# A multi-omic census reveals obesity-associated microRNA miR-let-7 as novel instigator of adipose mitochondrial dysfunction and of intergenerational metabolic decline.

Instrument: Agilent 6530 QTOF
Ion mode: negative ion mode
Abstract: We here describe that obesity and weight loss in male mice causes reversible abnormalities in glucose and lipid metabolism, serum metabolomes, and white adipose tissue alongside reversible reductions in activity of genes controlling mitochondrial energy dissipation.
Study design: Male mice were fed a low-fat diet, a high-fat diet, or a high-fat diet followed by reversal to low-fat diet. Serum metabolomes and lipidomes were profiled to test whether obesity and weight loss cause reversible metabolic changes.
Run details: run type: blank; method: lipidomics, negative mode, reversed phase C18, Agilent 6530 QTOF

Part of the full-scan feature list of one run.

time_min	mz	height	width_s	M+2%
12.50	702.027	1.3e3	20	-
12.50	212.100	1.1e3	2	-
12.50	467.006	1.0e3	14	-
12.50	1079.008	1.0e3	38	-
12.50	850.993	9.7e2	3	-
12.50	726.982	9.7e2	16	-
12.50	203.101	9.4e2	4	-
12.51	423.126	1.3e3	21	-
12.51	376.102	1.3e3	22	-
12.51	711.020	1.2e3	24	-
12.51	142.121	1.2e3	7	-
12.51	908.991	1.1e3	2	-
12.51	657.021	1.1e3	8	-
12.51	146.975	1.0e3	4	-
12.51	322.992	9.5e2	4	-
12.51	489.286	9.2e2	5	-
12.52	859.011	1.1e3	13	-
12.53	234.979	1.2e3	21	-
12.53	463.189	1.2e3	3	-
12.53	483.139	1.0e3	8	-
12.53	117.055	9.6e2	25	-
12.53	286.186	9.3e2	12	-
12.54	921.033	1.3e3	5	-
12.54	581.395	1.2e3	59	-
12.54	947.025	9.5e2	3	-
12.55	308.000	1.7e3	22	-
12.55	171.105	1.5e3	4	-
12.55	1119.025	1.1e3	17	-
12.55	421.152	1.1e3	5	-
12.55	363.143	9.9e2	4	-
12.55	523.331	9.6e2	3	-
12.55	374.998	1.6e3	38	-
12.55	693.010	1.6e3	19	-
12.55	469.274	1.5e3	6	-
12.55	221.001	1.4e3	6	-
12.55	271.090	1.1e3	3	-
12.55	297.245	1.1e3	11	-
12.55	203.105	9.7e2	9	-
12.55	480.978	9.4e2	8	-
12.56	353.210	1.3e3	37	-
12.56	850.998	1.1e3	13	-
12.56	176.990	9.5e2	6	-
12.57	233.031	1.7e3	7	-
12.57	238.999	1.6e3	18	-
12.57	777.013	1.6e3	107	-
12.57	464.138	1.4e3	94	-
12.57	457.180	9.7e2	8	-
12.57	385.002	9.7e2	12	-
12.57	758.984	9.7e2	3	-
12.58	373.202	1.1e3	11	-
12.58	181.069	1.1e3	7	-
12.58	169.062	9.5e2	4	-
12.58	363.254	9.4e2	5	-
12.59	693.002	1.7e3	4	-
12.59	806.998	1.6e3	159	-
12.59	1014.992	9.5e2	9	-
12.60	745.021	1.5e3	13	-
12.60	1340.987	1.2e3	69	-
12.60	297.089	1.1e3	5	-
12.60	680.988	9.9e2	7	-
12.60	962.042	9.7e2	27	-
12.60	340.126	9.2e2	6	-
12.60	691.999	1.2e3	24	-
12.60	656.894	1.1e3	13	-
12.60	192.964	9.4e2	6	-
12.60	454.119	9.4e2	12	-
12.60	234.975	9.2e2	7	-
12.61	529.018	1.7e3	4	-
12.61	219.009	1.2e3	5	-
12.62	676.986	1.1e3	34	-
12.62	226.986	1.0e3	6	-
12.62	483.136	1.0e3	13	-
12.63	421.158	1.3e3	12	-
12.63	359.191	9.0e2	4	-
12.64	381.172	1.2e3	3	-
12.64	704.008	9.5e2	14	-
12.64	1059.014	9.4e2	13	-
12.64	169.020	1.1e3	9	-
12.64	297.084	1.1e3	8	-
12.64	909.008	1.0e3	20	-
12.65	718.018	1.3e3	40	-
12.66	142.119	1.4e3	9	-
12.66	202.031	1.2e3	6	-
12.66	363.136	1.2e3	32	-
12.66	857.003	1.0e3	22	-
12.66	545.207	9.5e2	4	-
12.66	562.982	9.2e2	11	-
12.67	179.063	1.2e3	4	-
12.67	270.094	1.1e3	4	-
12.68	663.039	1.5e3	2	-
12.68	325.185	1.4e3	25	-
12.68	520.909	1.2e3	3	-
12.68	219.006	1.1e3	5	-
12.68	384.173	1.0e3	4	-
12.68	363.988	9.2e2	3	-
12.69	1094.983	1.1e3	30	-
12.69	430.973	1.0e3	8	-
12.69	650.996	1.4e3	37	-
12.69	859.010	1.3e3	15	-
12.69	195.085	1.3e3	5	-
12.69	286.185	9.7e2	15	-
12.69	594.989	9.5e2	14	-
12.70	947.028	1.1e3	9	-
12.70	416.022	9.2e2	16	-
12.71	620.034	9.4e2	3	-
12.71	622.008	9.3e2	10	-
12.71	198.044	9.1e2	3	-
12.72	482.152	1.2e3	42	-
12.72	217.165	1.1e3	8	-
12.72	739.021	1.1e3	2	-
12.72	514.324	9.6e2	12	-
12.73	880.046	1.5e3	35	-
12.73	376.102	1.3e3	7	-
12.73	299.145	1.2e3	7	-
12.73	423.130	1.2e3	6	-
12.73	881.034	9.6e2	6	-
12.73	786.010	9.4e2	20	-
12.73	189.090	9.0e2	7	-
12.74	309.179	1.7e3	15	-
12.74	285.030	1.0e3	2	-
12.74	146.974	1.4e3	9	-
12.74	139.009	1.3e3	33	-
12.74	469.267	1.3e3	4	-
12.74	568.998	1.2e3	9	-
12.74	367.023	9.3e2	2	-
12.75	629.020	1.3e3	29	-
12.75	284.269	1.1e3	51	-
12.75	991.005	1.0e3	21	-
12.76	271.087	1.6e3	44	-
12.76	480.982	1.1e3	23	-
12.76	739.015	9.0e2	25	-
12.77	226.982	1.4e3	19	-
12.77	169.064	1.3e3	5	-
12.77	334.014	1.2e3	6	-
12.77	306.221	9.4e2	10	-
12.78	202.037	1.3e3	3	-
12.78	1125.038	1.1e3	35	-
12.78	881.020	1.0e3	44	-
12.79	352.216	1.4e3	9	-
12.79	383.013	1.2e3	19	-
12.79	138.024	1.2e3	10	-
12.79	285.034	1.1e3	2	-
12.79	702.028	1.0e3	11	-
12.79	454.121	1.0e3	7	-
12.79	890.983	9.2e2	2	-
12.79	997.011	1.4e3	68	-
12.79	449.016	1.4e3	10	-
12.79	775.004	1.4e3	9	-
12.79	221.004	1.3e3	9	-
12.79	241.094	1.3e3	4	-
12.79	102.935	1.2e3	41	-
12.79	183.079	1.1e3	2	-
12.79	499.167	9.7e2	10	-
12.79	1176.988	9.5e2	10	-
12.79	962.049	9.5e2	2	-
12.80	325.184	1.4e3	18	-
12.80	538.028	1.3e3	25	-
12.80	520.908	1.3e3	6	-
12.80	170.009	1.1e3	11	-
12.80	401.134	1.0e3	6	-
12.80	657.016	9.2e2	5	-
12.80	489.292	9.2e2	12	-
12.81	289.023	1.3e3	6	-
12.81	896.994	1.1e3	49	-
12.81	1031.009	9.4e2	8	-
12.82	693.010	1.7e3	19	-
12.82	478.993	1.2e3	25	-
12.82	255.016	1.1e3	3	-
12.82	377.089	9.7e2	5	-
12.82	594.979	9.6e2	9	-
12.82	157.084	9.4e2	4	-
12.82	498.021	9.4e2	22	-
12.82	403.123	9.1e2	5	-
12.82	404.995	9.1e2	13	-
12.83	423.119	1.3e3	5	-
12.83	179.058	1.2e3	6	-
12.83	219.008	1.2e3	14	-
12.83	376.097	1.1e3	3	-
12.83	947.013	1.1e3	3	-
12.84	422.995	1.2e3	12	-
12.84	169.061	1.1e3	4	-
12.84	456.024	9.8e2	7	-
12.84	385.175	9.3e2	4	-
12.85	146.971	1.3e3	20	-
12.85	851.003	1.1e3	7	-
12.85	463.191	1.1e3	4	-
12.85	478.987	1.0e3	5	-
12.85	169.066	9.3e2	5	-
12.86	306.220	1.0e3	9	-
12.86	644.981	9.9e2	20	-
12.87	171.099	1.2e3	9	-
12.87	297.245	1.1e3	57	-
12.87	875.009	1.1e3	17	-
12.87	568.008	9.8e2	10	-
12.88	269.240	1.5e3	9	-
12.88	309.181	1.4e3	13	-
12.88	410.315	1.1e3	41	-
12.88	322.991	1.0e3	6	-
12.88	1003.028	9.6e2	10	-
12.88	176.988	9.3e2	5	-
12.89	745.025	1.5e3	24	-
12.89	221.003	1.3e3	6	-
12.89	908.999	1.0e3	7	-
12.89	435.165	1.0e3	11	-
12.89	241.096	1.1e3	13	-
12.89	233.155	9.7e2	12	-
12.89	274.966	9.6e2	14	-
12.89	631.008	9.4e2	9	-
12.90	465.014	1.4e3	5	-
12.90	139.010	1.2e3	11	-
12.90	1060.994	9.4e2	4	-
12.90	483.142	9.3e2	5	-
12.91	239.002	1.4e3	17	-
12.91	814.993	1.3e3	39	-
12.91	376.102	1.2e3	4	-
12.91	486.994	1.2e3	13	-
12.92	726.976	1.1e3	20	-
12.92	339.201	1.0e3	5	-
12.92	363.986	9.5e2	15	-
12.93	337.237	1.1e3	5	-
12.93	624.974	1.0e3	16	-
12.93	627.219	9.9e2	2	-
12.93	848.986	1.5e3	188	-
12.93	157.126	1.4e3	4	-
12.93	155.081	1.2e3	4	-
12.93	851.011	1.1e3	6	-
12.93	359.188	1.1e3	13	-
12.93	234.981	9.3e2	6	-
12.94	456.024	1.2e3	14	-
12.94	421.156	9.8e2	3	-
12.94	182.994	9.2e2	9	-
12.95	198.043	1.3e3	4	-
12.95	793.003	1.1e3	6	-
12.95	403.117	9.4e2	10	-
12.95	216.936	9.1e2	4	-
12.96	155.028	1.7e3	19	-
12.96	520.909	1.4e3	8	-
12.96	299.149	1.1e3	7	-
12.96	963.020	1.0e3	19	-
12.97	531.008	1.6e3	25	-
12.97	711.022	1.2e3	13	-
12.97	170.007	1.1e3	2	-
12.97	1062.005	9.8e2	21	-
12.97	274.967	9.2e2	9	-
12.98	270.092	1.5e3	33	-
12.98	775.011	1.3e3	39	-
12.98	486.987	1.0e3	6	-
12.98	691.996	1.0e3	4	-
12.98	301.007	1.7e3	15	-
12.98	465.014	1.3e3	3	-
12.98	1119.024	1.2e3	14	-
12.98	286.188	1.0e3	8	-
12.98	1079.005	1.0e3	23	-
12.98	117.054	9.9e2	6	-
12.98	483.133	9.7e2	26	-
12.98	435.169	9.4e2	7	-
12.99	303.002	1.7e3	16	-
12.99	717.042	1.6e3	4	-
12.99	851.002	1.2e3	5	-
12.99	404.996	1.1e3	12	-
12.99	966.010	1.0e3	3	-
12.99	704.008	1.0e3	5	-
13.00	238.999	1.4e3	8	-
13.00	423.127	1.4e3	12	-
13.00	793.013	1.3e3	25	-
13.01	309.174	1.4e3	3	-
13.01	531.015	1.4e3	16	-
13.01	157.124	1.3e3	47	-
13.01	327.114	1.0e3	3	-
13.02	179.060	1.3e3	11	-
13.02	732.014	9.2e2	3	-
13.03	642.996	1.6e3	58	-
13.03	271.091	1.5e3	3	-
13.03	375.179	1.5e3	8	-
13.03	629.020	1.3e3	25	-
13.03	202.033	1.2e3	3	-
13.03	881.032	1.1e3	7	-
13.03	217.164	1.1e3	8	-
13.03	376.103	1.0e3	17	-
13.03	890.978	9.5e2	28	-
13.03	337.232	1.2e3	19	-
13.03	888.998	1.2e3	33	-
13.03	294.182	9.8e2	12	-
13.03	370.014	9.4e2	7	-
13.03	610.004	9.2e2	4	-
13.04	311.167	1.6e3	13	-
13.04	464.139	1.4e3	5	-
13.04	403.120	9.6e2	2	-
13.04	216.938	9.1e2	3	-
13.05	233.034	1.6e3	4	-
13.05	134.051	1.1e3	3	-
13.05	947.023	1.1e3	13	-
13.05	255.011	1.1e3	4	-
13.05	430.974	1.0e3	5	-
13.05	363.137	9.9e2	9	-
13.05	965.997	9.3e2	23	-
13.06	769.004	1.6e3	139	-
13.06	155.029	1.6e3	10	-
13.06	415.308	1.3e3	83	-
13.06	827.012	1.1e3	9	-
13.06	353.210	1.1e3	12	-
13.07	422.131	1.6e3	6	-
13.07	382.135	1.3e3	16	-
13.07	169.064	1.2e3	5	-
13.07	859.023	1.2e3	4	-
13.07	776.614	1.1e3	107	-
13.07	363.985	9.2e2	4	-
13.08	171.101	1.4e3	27	-
13.08	309.179	1.2e3	4	-
13.08	161.045	9.9e2	22	-
13.08	367.031	9.5e2	4	-
13.08	179.063	1.4e3	12	-
13.08	381.156	1.3e3	3	-
13.08	359.187	1.1e3	13	-
13.08	339.201	1.1e3	10	-
13.08	909.012	9.9e2	11	-
13.09	774.002	9.7e2	19	-
13.09	538.031	9.1e2	6	-
13.10	241.096	1.4e3	21	-
13.10	303.003	1.2e3	4	-
13.10	102.936	1.1e3	13	-
13.11	139.009	1.4e3	6	-
13.11	650.998	1.3e3	5	-
13.11	383.014	1.1e3	24	-
13.11	384.178	1.0e3	31	-
13.11	322.993	1.0e3	7	-
13.11	203.104	9.7e2	5	-
13.12	422.996	1.3e3	40	-
13.12	620.034	1.2e3	8	-
13.12	1207.049	1.1e3	11	-
13.12	581.394	1.1e3	12	-
13.13	367.023	1.1e3	3	-
13.13	363.250	1.1e3	43	-
13.13	743.012	1.0e3	16	-
13.13	941.010	9.3e2	29	-
13.13	271.087	1.8e3	14	-
13.14	221.002	1.3e3	12	-
13.14	384.938	1.3e3	9	-
13.14	467.010	1.1e3	4	-
13.14	385.005	9.9e2	10	-
13.14	676.993	9.9e2	6	-
13.14	99.009	9.7e2	13	-
13.15	529.031	1.7e3	3	-
13.15	356.969	1.5e3	25	-
13.15	128.036	1.2e3	49	-
13.15	285.031	1.0e3	9	-
13.15	468.307	9.8e2	21	-
13.15	161.047	9.7e2	7	-
13.15	512.974	9.7e2	6	-
13.16	551.291	1.2e3	3	-
13.16	1094.990	1.2e3	41	-
13.16	146.974	1.1e3	2	-
13.16	239.003	1.1e3	9	-
13.16	706.979	1.0e3	25	-
13.16	370.016	1.0e3	3	-
13.16	711.027	9.9e2	4	-
13.16	421.158	9.6e2	4	-
13.16	657.021	9.3e2	19	-
13.17	337.232	1.3e3	9	-
13.17	325.186	1.2e3	13	-
13.17	234.978	1.1e3	17	-
13.17	882.016	9.4e2	18	-
13.18	341.111	1.7e3	47	-
13.18	374.996	1.3e3	13	-
13.18	568.994	1.2e3	27	-
13.18	449.018	1.4e3	15	-
13.18	195.088	1.3e3	4	-
13.18	410.315	1.3e3	15	-
13.18	704.010	1.0e3	34	-
13.18	644.974	1.0e3	18	-
13.18	489.296	9.5e2	12	-
13.19	800.028	9.9e2	6	-
13.19	203.100	9.7e2	6	-
13.19	338.940	9.5e2	7	-
13.20	527.995	1.3e3	22	-
13.20	303.005	1.2e3	20	-
13.20	203.103	1.1e3	4	-
13.20	241.218	1.0e3	20	-
13.21	203.031	1.7e3	6	-
13.21	382.136	1.2e3	15	-
13.21	400.147	1.2e3	7	-
13.21	1031.008	1.2e3	12	-
13.21	808.981	1.0e3	11	-
13.21	384.181	9.5e2	3	-
13.22	301.011	1.5e3	7	-
13.22	745.032	1.5e3	4	-
13.22	353.212	1.4e3	5	-
13.22	456.025	1.3e3	6	-
13.22	239.000	1.2e3	7	-
13.22	594.992	1.1e3	4	-
13.22	299.146	1.1e3	5	-
13.22	480.985	1.0e3	5	-
13.22	1020.997	9.9e2	16	-
13.22	857.005	1.3e3	42	-
13.23	422.134	1.6e3	11	-
13.23	261.137	1.1e3	11	-
13.23	994.964	1.0e3	7	-
13.23	340.124	9.8e2	9	-
13.23	1044.048	9.7e2	4	-
13.24	465.018	1.3e3	32	-
